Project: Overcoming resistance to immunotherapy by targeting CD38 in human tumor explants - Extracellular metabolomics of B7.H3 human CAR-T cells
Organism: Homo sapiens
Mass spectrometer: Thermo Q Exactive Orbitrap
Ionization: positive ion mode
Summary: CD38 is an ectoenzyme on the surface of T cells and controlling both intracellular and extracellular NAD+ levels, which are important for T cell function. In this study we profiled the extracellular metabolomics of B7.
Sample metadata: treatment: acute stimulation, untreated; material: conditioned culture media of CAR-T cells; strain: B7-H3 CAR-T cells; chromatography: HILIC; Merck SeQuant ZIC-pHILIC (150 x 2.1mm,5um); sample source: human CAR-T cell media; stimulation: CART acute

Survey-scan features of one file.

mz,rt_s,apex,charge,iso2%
445.288,109,2.7e5,-,-
339.252,109,2.7e5,-,-
371.047,109,2.7e5,-,-
162.076,110,2.5e6,-,-
105.034,110,1.7e6,-,-
367.246,110,1.1e6,1,-
319.227,110,8.7e5,-,-
337.237,110,7.1e5,-,-
85.076,110,6.5e5,-,-
295.118,110,5.0e5,-,-
147.040,110,5.0e5,-,-
341.211,110,4.8e5,-,-
277.216,110,4.5e5,-,-
357.205,110,4.4e5,-,-
107.086,110,4.3e5,-,-
290.171,110,3.9e5,-,-
249.185,110,3.7e5,-,-
293.210,110,3.6e5,-,-
396.202,110,3.6e5,-,-
518.276,110,3.5e5,-,-
401.262,110,3.5e5,-,-
233.175,110,3.1e5,-,-
115.075,110,3.1e5,-,-
440.213,110,2.7e5,-,-
399.215,110,2.6e5,-,-
317.211,111,1.2e6,1,-
522.356,111,1.2e6,1,-
351.180,111,1.2e6,-,-
315.195,111,1.1e6,1,-
335.221,111,9.7e5,-,-
238.180,111,8.7e5,-,-
299.201,111,8.5e5,-,-
86.097,111,6.1e5,-,-
269.211,111,6.1e5,-,-
361.122,111,5.9e5,-,-
240.121,111,5.5e5,-,-
235.165,111,5.2e5,-,-
396.274,111,4.8e5,-,-
251.201,111,3.8e5,-,-
383.094,111,3.5e5,-,-
311.221,111,3.4e5,-,-
480.345,111,3.3e5,-,-
355.063,111,3.1e5,-,-
364.197,111,3.0e5,-,-
279.180,111,2.9e5,-,-
307.188,111,2.8e5,-,-
121.101,111,2.7e5,-,-
182.118,111,2.7e5,-,-
193.159,111,2.7e5,-,-
191.164,113,1.2e6,-,-
239.128,113,1.2e6,-,-
101.060,113,5.8e5,-,-
276.196,113,5.7e5,-,-
183.078,113,4.4e5,-,-
320.170,113,4.3e5,-,-
339.194,113,3.2e5,-,-
211.169,113,2.7e5,-,-
192.138,114,2.5e6,1,-
316.212,114,1.4e6,-,-
606.345,114,6.3e5,-,-
390.072,114,5.9e5,-,-
167.107,114,5.6e5,-,-
309.205,114,4.1e5,-,-
285.206,114,3.7e5,-,-
326.254,114,3.4e5,-,-
280.137,114,3.3e5,-,-
209.154,114,3.1e5,-,-
652.412,115,2.0e6,-,-
353.230,115,1.6e6,-,-
104.107,115,1.4e6,-,-
295.227,115,1.3e6,-,-
113.060,115,1.3e6,-,-
331.248,115,1.2e6,-,-
309.227,115,1.2e6,-,-
349.122,115,1.0e6,-,-
313.237,115,9.8e5,-,-
296.131,115,9.5e5,-,-
696.438,115,9.2e5,1,-
207.159,115,8.8e5,-,-
379.248,115,6.8e5,-,-
235.154,115,6.1e5,-,-
255.159,115,6.0e5,-,-
217.107,115,4.7e5,-,-
251.185,116,2.4e6,-,-
446.296,116,7.0e5,-,-
608.386,118,2.8e6,1,-
517.331,118,2.6e6,-,-
379.070,118,1.6e6,-,-
464.283,118,1.5e6,-,-
482.294,118,1.2e6,-,-
500.305,118,1.1e6,-,-
211.096,118,1.1e6,-,-
564.359,120,3.2e6,1,-
76.798,120,3.1e6,-,-
161.040,120,3.1e6,-,-
210.149,120,2.1e6,-,-
510.170,120,2.0e6,-,-
393.159,120,1.8e6,-,-
217.064,120,1.7e6,-,-
163.133,120,1.4e6,-,-
707.160,120,1.1e6,-,-
76.909,120,1.1e6,-,-
375.098,120,1.1e6,-,-
83.775,121,2.2e6,-,-
87.026,121,1.5e6,-,-
313.098,121,1.2e6,-,-
182.025,121,9.6e5,-,-
76.908,121,7.4e5,-,-
482.361,121,6.8e5,-,-
91.736,121,5.4e5,-,-
92.056,121,5.3e5,-,-
198.053,122,2.9e6,-,-
91.053,122,2.8e6,-,-
120.081,122,1.9e6,-,-
505.212,122,1.8e6,-,-
76.797,122,1.7e6,-,-
115.037,122,1.2e6,-,-
437.236,122,8.0e5,-,-
291.116,122,7.1e5,-,-
130.065,122,6.8e5,-,-
713.168,122,5.7e5,-,-
73.076,123,2.5e6,-,-
335.266,123,1.9e6,-,-
100.021,123,1.8e6,-,-
309.107,124,2.9e6,-,-
174.058,124,2.5e6,-,-
371.227,124,1.5e6,-,-
160.022,124,1.0e6,-,-
366.148,124,8.5e5,-,-
160.028,124,7.5e5,-,-
193.002,124,6.2e5,-,-
432.311,125,2.7e6,-,-
128.053,125,2.2e6,-,-
665.208,125,1.6e6,1,-
467.348,125,9.0e5,-,-
177.102,125,5.7e5,-,-
226.180,126,3.1e6,-,-
367.175,126,2.4e6,-,-
450.322,126,2.0e6,1,-
244.191,126,1.9e6,-,-
263.121,126,1.8e6,-,-
329.093,126,1.8e6,-,-
347.082,126,1.7e6,-,-
343.295,126,1.6e6,-,-
414.301,126,1.5e6,-,-
349.183,126,1.2e6,-,-
617.245,126,7.6e5,-,-
295.227,126,7.3e5,-,-
349.258,126,5.9e5,-,-
193.144,128,2.7e6,-,-
136.076,128,1.1e6,-,-
179.092,128,7.5e5,-,-
117.091,128,5.5e5,-,-
253.143,129,2.2e6,1,-
253.165,129,1.8e6,-,-
533.326,129,1.4e6,-,-
449.136,129,7.9e5,-,-
433.314,129,7.6e5,-,-
578.338,129,6.5e5,-,-
313.237,129,6.2e5,-,-
211.144,129,5.8e5,-,-
231.149,129,5.7e5,-,-
155.107,129,5.2e5,-,-
142.123,129,4.8e5,-,-
210.170,129,4.7e5,-,-
164.093,129,4.1e5,-,-
187.097,129,4.0e5,-,-
333.206,129,3.5e5,-,-
73.065,129,3.5e5,-,-
135.102,130,2.9e6,-,-
156.138,130,2.2e6,-,-
321.090,130,1.8e6,-,-
534.313,130,1.3e6,-,-
111.092,130,1.1e6,-,-
339.155,130,1.0e6,-,-
165.113,130,9.6e5,-,-
212.165,130,8.3e5,-,-
315.264,130,8.0e5,-,-
275.139,130,7.2e5,-,-
126.103,130,7.0e5,-,-
168.138,130,5.6e5,-,-
193.134,130,5.0e5,-,-
368.095,130,4.9e5,-,-
255.050,130,4.6e5,-,-
373.082,130,4.6e5,-,-
270.191,130,4.4e5,-,-
249.134,130,4.3e5,-,-
399.250,130,3.5e5,-,-
281.138,130,3.0e5,-,-
265.129,130,2.7e5,-,-
224.128,130,2.6e5,-,-
490.286,131,2.1e6,-,-
212.101,131,1.8e6,-,-
233.124,131,1.2e6,-,-
305.157,131,1.1e6,-,-
229.155,131,9.4e5,-,-
209.139,131,9.2e5,-,-
155.118,131,8.7e5,-,-
198.113,131,8.4e5,-,-
109.101,131,6.2e5,-,-
